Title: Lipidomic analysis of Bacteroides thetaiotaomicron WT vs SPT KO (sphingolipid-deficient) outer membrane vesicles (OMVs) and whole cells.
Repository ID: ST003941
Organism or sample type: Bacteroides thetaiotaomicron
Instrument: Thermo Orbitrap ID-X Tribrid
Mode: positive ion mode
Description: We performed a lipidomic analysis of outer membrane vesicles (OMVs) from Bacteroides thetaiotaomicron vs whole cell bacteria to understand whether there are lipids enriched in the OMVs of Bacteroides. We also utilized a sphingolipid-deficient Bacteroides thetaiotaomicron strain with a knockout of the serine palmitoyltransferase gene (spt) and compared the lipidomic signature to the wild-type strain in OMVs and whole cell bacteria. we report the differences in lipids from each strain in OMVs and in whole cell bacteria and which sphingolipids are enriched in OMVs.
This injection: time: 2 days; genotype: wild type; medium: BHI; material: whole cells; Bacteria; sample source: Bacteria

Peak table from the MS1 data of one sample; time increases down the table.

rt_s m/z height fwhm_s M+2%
804 734.800 9.0e4 28 -
804 641.816 7.8e4 52 -
804 263.934 5.6e4 86 -
804 886.712 5.5e4 4 -
804 689.803 5.4e4 5 -
804 838.760 5.3e4 5 -
805 302.938 3.0e5 104 -
805 438.379 1.2e5 215 -
805 709.782 1.0e5 19 -
805 638.811 8.6e4 40 -
805 776.795 7.3e4 20 -
805 833.746 6.9e4 29 -
805 565.828 6.6e4 14 -
805 514.844 6.6e4 3 -
805 655.808 6.4e4 2 -
805 814.771 6.1e4 5 -
805 734.775 5.5e4 4 -
805 454.910 2.8e5 74 -
805 544.853 1.7e5 59 -
805 359.895 1.3e5 43 -
805 702.786 7.0e4 4 -
805 770.772 6.9e4 11 -
805 722.766 6.6e4 49 -
805 716.789 6.0e4 18 -
805 776.738 1.1e5 46 -
805 706.827 1.1e5 35 -
805 579.823 1.1e5 23 -
805 478.826 7.7e4 36 -
805 920.711 7.2e4 18 -
805 400.938 6.9e4 29 -
805 685.803 6.5e4 6 -
805 553.824 6.4e4 3 -
805 758.776 5.9e4 17 -
806 516.880 2.0e5 58 -
806 760.799 1.2e5 43 -
806 200.938 8.5e4 30 -
806 703.788 7.9e4 39 -
806 490.881 5.7e4 6 -
806 638.840 2.3e5 36 -
806 256.965 1.8e5 135 -
806 878.723 1.0e5 18 -
806 918.729 7.2e4 19 -
806 839.739 6.8e4 5 -
806 311.940 6.6e4 76 -
806 669.995 6.3e4 20 -
806 528.857 5.6e4 3 -
806 713.780 5.2e4 4 -
807 468.867 2.7e5 219 -
807 511.856 9.1e4 57 -
807 546.814 5.9e4 9 -
807 414.895 1.7e5 158 -
807 600.817 7.0e4 33 -
807 534.858 6.9e4 10 -
807 237.164 5.9e4 97 -
807 386.864 3.8e5 187 -
807 232.928 2.0e5 2 -
807 728.783 1.7e5 46 -
807 430.872 1.1e5 37 -
807 932.694 8.7e4 21 -
807 521.852 5.9e4 12 -
807 590.885 5.5e4 16 -
807 460.927 5.2e4 4 -
808 884.740 1.1e5 24 -
808 511.836 1.0e5 9 -
808 373.910 9.4e4 51 -
808 727.767 8.7e4 5 -
808 906.696 7.6e4 51 -
808 457.885 7.2e4 29 -
808 693.773 7.1e4 4 -
808 310.238 6.6e4 112 -
808 717.776 6.5e4 2 -
808 350.902 6.3e4 67 -
808 1426.390 6.1e4 7 -
808 686.794 3.2e5 44 -
808 632.823 2.3e5 38 -
808 248.966 1.2e5 127 -
808 606.824 8.8e4 7 -
808 756.755 7.1e4 6 -
808 708.750 6.9e4 35 -
808 311.098 6.5e4 82 -
808 530.896 6.3e4 61 -
808 579.843 6.1e4 21 -
808 737.783 5.7e4 7 -
808 529.821 5.6e4 3 -
808 648.462 5.6e4 24 -
808 689.769 5.6e4 14 -
809 665.796 1.0e5 10 -
809 730.776 8.3e4 38 -
809 647.811 7.4e4 13 -
809 698.828 5.5e4 21 -
809 454.867 2.4e5 112 -
809 232.928 1.9e5 2 -
809 456.317 1.6e5 65 -
809 675.788 1.2e5 23 -
809 583.823 1.2e5 21 -
809 938.712 8.9e4 21 -
809 652.855 8.4e4 39 -
809 365.912 8.0e4 62 -
809 670.497 5.2e4 5 -
809 570.852 3.7e5 49 -
809 318.876 3.0e5 149 -
809 584.868 1.5e5 40 -
809 290.925 1.0e5 38 -
809 674.811 9.5e4 13 -
809 549.829 8.9e4 11 -
809 518.843 8.8e4 29 -
809 818.726 7.4e4 54 -
809 687.797 7.2e4 7 -
809 761.761 7.1e4 21 -
809 424.363 7.0e4 38 -
809 838.761 5.8e4 4 -
809 531.841 5.8e4 5 -
809 648.971 5.7e4 6 -
809 802.787 5.2e4 3 -
810 362.886 2.1e5 38 -
810 522.897 1.3e5 64 -
810 555.466 1.0e5 25 -
810 573.828 9.8e4 43 -
810 532.830 7.3e4 53 -
810 604.817 7.3e4 28 -
810 804.769 6.3e4 14 -
810 286.898 5.6e4 30 -
810 558.868 5.5e4 12 -
810 824.742 5.5e4 12 -
810 789.764 5.4e4 5 -
810 748.764 1.5e5 38 -
810 597.809 1.1e5 24 -
810 528.842 7.2e4 9 -
810 792.746 6.8e4 11 -
810 757.757 6.4e4 15 -
810 781.768 5.8e4 3 -
811 386.923 2.7e5 91 -
811 390.917 2.1e5 45 -
811 944.730 6.2e4 11 -
811 444.888 8.5e4 42 -
811 648.801 7.4e4 15 -
811 952.727 7.3e4 9 -
811 755.786 5.6e4 6 -
811 555.846 5.5e4 10 -
811 839.740 5.2e4 3 -
811 332.892 2.9e5 155 -
811 692.811 2.3e5 50 -
811 234.950 2.1e5 114 -
811 427.882 1.2e5 47 -
811 641.794 1.1e5 10 -
811 416.856 8.3e4 31 -
811 842.747 7.0e4 4 -
811 980.700 6.9e4 7 -
811 782.813 5.2e4 5 -
812 808.754 2.1e5 38 -
812 232.928 1.9e5 3 -
812 482.405 1.2e5 201 -
812 607.800 8.9e4 23 -
812 300.914 8.5e4 28 -
812 690.789 7.7e4 21 -
812 283.908 7.0e4 44 -
812 622.801 6.8e4 40 -
812 525.851 5.9e4 10 -
812 799.750 5.6e4 4 -
812 618.807 3.0e5 39 -
812 822.769 1.1e5 38 -
812 858.741 1.0e5 35 -
812 646.838 9.3e4 35 -
812 495.870 8.4e4 39 -
812 345.879 7.5e4 32 -
812 655.807 5.5e4 4 -
812 717.777 5.2e4 2 -
812 651.810 8.8e4 33 -
812 712.790 7.3e4 24 -
812 708.803 5.5e4 5 -
812 276.946 5.2e4 11 -
813 672.779 3.1e5 46 -
813 646.780 2.1e5 75 -
813 489.853 1.2e5 24 -
813 552.837 1.0e5 21 -
813 727.767 8.0e4 12 -
813 237.079 6.6e4 41 -
813 829.748 6.1e4 3 -
813 946.710 9.5e4 23 -
813 304.285 9.2e4 103 -
813 563.815 9.0e4 24 -
813 441.898 9.0e4 43 -
813 421.233 6.5e4 33 -
813 480.887 6.2e4 36 -
813 442.868 6.1e4 5 -
813 1271.973 5.3e4 3 -
813 318.328 5.2e4 3 -
814 782.754 1.7e5 57 -
814 613.817 1.1e5 11 -
814 348.869 9.0e4 30 -
814 1014.697 7.0e4 14 -
814 688.768 6.2e4 23 -
814 570.458 6.1e4 28 -
814 1309.922 5.6e4 5 -
814 582.831 5.3e4 7 -
814 376.902 3.4e5 46 -
814 256.906 2.6e5 298 -
814 576.869 1.7e5 62 -
814 592.808 1.3e5 57 -
814 850.742 1.2e5 43 -
